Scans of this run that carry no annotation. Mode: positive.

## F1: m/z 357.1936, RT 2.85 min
145.0749 (3), 157.0775 (2), 169.0761 (2), 329.1969 (2), 337.1663 (12), 338.1690 (2), 339.1813 (12), 341.1942 (3), 355.1782 (36), 357.1935 (100)

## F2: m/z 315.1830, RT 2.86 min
105.0372 (96), 107.0531 (67), 119.0551 (100), 131.0566 (71), 133.0732 (93), 145.0751 (93), 147.0898 (90), 149.0700 (89), 157.0753 (95), 169.0775 (81)

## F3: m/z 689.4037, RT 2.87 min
337.1661 (6), 339.1825 (4), 353.1610 (5), 354.1649 (4), 355.1777 (79), 356.1817 (21), 357.1934 (100), 358.1977 (22), 359.2076 (10), 373.1895 (7)

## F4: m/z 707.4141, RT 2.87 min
355.1783 (23), 356.1811 (7), 357.1931 (29), 358.1974 (7), 359.2100 (4), 371.1738 (13), 373.1896 (100), 374.1931 (22), 375.1957 (5), 389.2219 (4)

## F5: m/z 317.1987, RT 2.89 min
105.0378 (96), 107.0537 (61), 119.0553 (99), 131.0566 (67), 133.0724 (73), 145.0739 (100), 147.0897 (72), 157.0757 (89), 169.0776 (66), 171.0930 (64)

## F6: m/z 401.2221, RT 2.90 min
115.9294 (17), 119.0547 (7), 339.1830 (35), 341.1639 (7), 341.1981 (28), 342.1981 (8), 369.1917 (11), 383.1731 (7), 399.2039 (85), 401.2206 (100)

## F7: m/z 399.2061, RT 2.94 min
105.0389 (1), 159.0902 (2), 169.0793 (1), 339.1809 (19), 340.1870 (5), 341.1946 (2), 369.1940 (2), 371.1719 (2), 397.1838 (2), 399.2057 (100)

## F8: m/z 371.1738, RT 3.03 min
159.0580 (5), 173.0714 (4), 247.9140 (4), 297.9821 (7), 339.1823 (6), 352.1825 (4), 353.1577 (7), 355.1786 (6), 369.1593 (38), 371.1728 (100)

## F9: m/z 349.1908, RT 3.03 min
105.0378 (100), 119.0551 (65), 131.0569 (98), 133.0733 (76), 147.0542 (69), 149.0696 (73), 157.0760 (65), 159.0552 (64), 161.0723 (69), 187.0892 (54)

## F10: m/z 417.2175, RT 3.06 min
321.1707 (33), 339.1827 (71), 340.1868 (9), 355.1763 (10), 357.1938 (34), 373.1561 (9), 381.1942 (34), 399.2063 (26), 415.2011 (11), 417.2179 (100)

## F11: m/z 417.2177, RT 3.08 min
321.1682 (24), 339.1799 (51), 355.1750 (30), 357.1952 (41), 373.1569 (23), 381.1942 (18), 391.1711 (29), 399.2017 (38), 415.2028 (53), 417.2168 (100)

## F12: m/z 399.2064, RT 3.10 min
115.9296 (1), 289.1011 (1), 337.1725 (1), 339.1820 (19), 340.1855 (3), 341.1951 (2), 355.1425 (1), 357.1918 (1), 397.1890 (2), 399.2061 (100)

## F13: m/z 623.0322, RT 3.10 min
331.9430 (9), 393.9624 (14), 415.9647 (10), 455.9821 (11), 475.9900 (16), 477.9853 (27), 540.0038 (77), 541.0067 (9), 558.0154 (23), 623.0321 (100)

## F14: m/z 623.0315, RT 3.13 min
393.9626 (20), 413.9705 (11), 415.9642 (11), 455.9829 (16), 475.9882 (17), 477.9852 (29), 540.0038 (83), 541.0073 (10), 558.0151 (27), 623.0316 (100)

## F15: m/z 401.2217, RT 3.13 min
105.0384 (1), 119.0533 (1), 243.1169 (1), 303.1443 (2), 339.1449 (1), 339.1823 (2), 341.1983 (6), 342.1983 (1), 399.2064 (11), 401.2221 (100)

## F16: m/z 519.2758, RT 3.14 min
120.0503 (86), 121.0539 (9), 140.0257 (100), 141.0288 (12), 157.0537 (82), 158.0563 (10), 267.1335 (44), 268.1388 (9), 304.1339 (41), 305.1387 (11)

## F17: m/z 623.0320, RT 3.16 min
393.9627 (18), 413.9694 (10), 415.9661 (10), 455.9826 (14), 475.9885 (17), 477.9855 (28), 540.0035 (78), 541.0071 (9), 558.0151 (24), 623.0319 (100)

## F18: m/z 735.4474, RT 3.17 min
355.1768 (15), 357.1938 (64), 358.1955 (22), 359.2056 (16), 373.1899 (15), 385.1897 (100), 386.1928 (34), 399.2058 (19), 401.2237 (49), 402.2268 (12)

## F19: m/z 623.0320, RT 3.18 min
393.9629 (17), 413.9705 (11), 415.9653 (12), 455.9822 (13), 475.9890 (16), 477.9848 (29), 540.0034 (80), 541.0057 (9), 558.0146 (25), 623.0317 (100)

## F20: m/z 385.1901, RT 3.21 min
143.0589 (1), 145.0761 (1), 341.1665 (1), 341.2020 (1), 357.1918 (1), 367.1801 (5), 368.1809 (1), 369.1899 (1), 385.1896 (100)

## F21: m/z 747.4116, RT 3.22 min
355.1768 (11), 371.1746 (9), 373.1888 (36), 385.1901 (100), 386.1951 (20), 387.1975 (10), 397.1911 (14), 399.2058 (20), 401.2206 (25), 413.1873 (17)

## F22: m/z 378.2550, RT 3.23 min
151.0489 (34), 163.0505 (74), 165.0660 (100), 177.0680 (41), 191.0849 (31), 203.0865 (53), 273.1688 (25), 283.1550 (31), 301.1658 (39), 333.1949 (69)

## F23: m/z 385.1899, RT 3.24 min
107.0521 (1), 131.0562 (1), 133.0737 (2), 197.1088 (3), 327.1468 (6), 341.1688 (2), 359.1797 (2), 367.1835 (2), 369.2025 (2), 385.1902 (100)

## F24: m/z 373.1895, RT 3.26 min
105.0376 (3), 133.0735 (3), 147.0533 (3), 159.0905 (3), 313.1279 (17), 314.1327 (5), 353.1629 (6), 355.1779 (5), 371.1738 (100), 373.1885 (54)

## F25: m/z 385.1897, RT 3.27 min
119.0541 (5), 131.0552 (2), 145.0751 (3), 147.0909 (2), 327.1445 (8), 367.1862 (3), 369.1889 (2), 383.1734 (3), 383.2130 (4), 385.1901 (100)

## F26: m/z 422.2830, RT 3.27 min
109.0717 (11), 123.0510 (12), 145.0773 (12), 153.0282 (11), 153.0637 (11), 181.0630 (11), 183.0753 (15), 247.1178 (15), 359.2148 (13), 422.2823 (100)

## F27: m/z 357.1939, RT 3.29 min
157.0761 (11), 169.0779 (9), 181.0777 (8), 195.0955 (13), 197.1096 (8), 251.1622 (10), 297.1325 (100), 298.1343 (11), 355.1807 (15), 357.1933 (25)

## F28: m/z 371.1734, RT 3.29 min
131.0561 (4), 133.0736 (4), 145.0754 (6), 157.0753 (6), 195.0983 (4), 251.1641 (4), 313.1304 (6), 369.1597 (9), 369.1975 (4), 371.1741 (100)

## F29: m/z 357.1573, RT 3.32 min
119.0549 (2), 145.0745 (4), 169.0774 (3), 183.0945 (2), 195.0950 (3), 257.1364 (4), 297.1324 (100), 298.1356 (15), 355.1775 (6), 357.1568 (77)

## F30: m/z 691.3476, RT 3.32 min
297.1326 (21), 298.1365 (5), 355.1779 (5), 357.1572 (100), 358.1608 (23), 359.1650 (3)

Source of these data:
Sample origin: Sarcophyton glaucum
Mass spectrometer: maXis
Preparation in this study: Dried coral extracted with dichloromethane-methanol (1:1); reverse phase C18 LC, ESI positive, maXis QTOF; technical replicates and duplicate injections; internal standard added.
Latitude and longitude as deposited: 7.18 N, 134.36 E
Extract: dichloromethane-methanol (1:1)
Setting: Wonder Channel
Strain: S. glaucum clade F
Material: soft coral crude extract
Method: C18 reverse phase, ESI positive, maXis
Data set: Sarcophyton coral samples from Palau
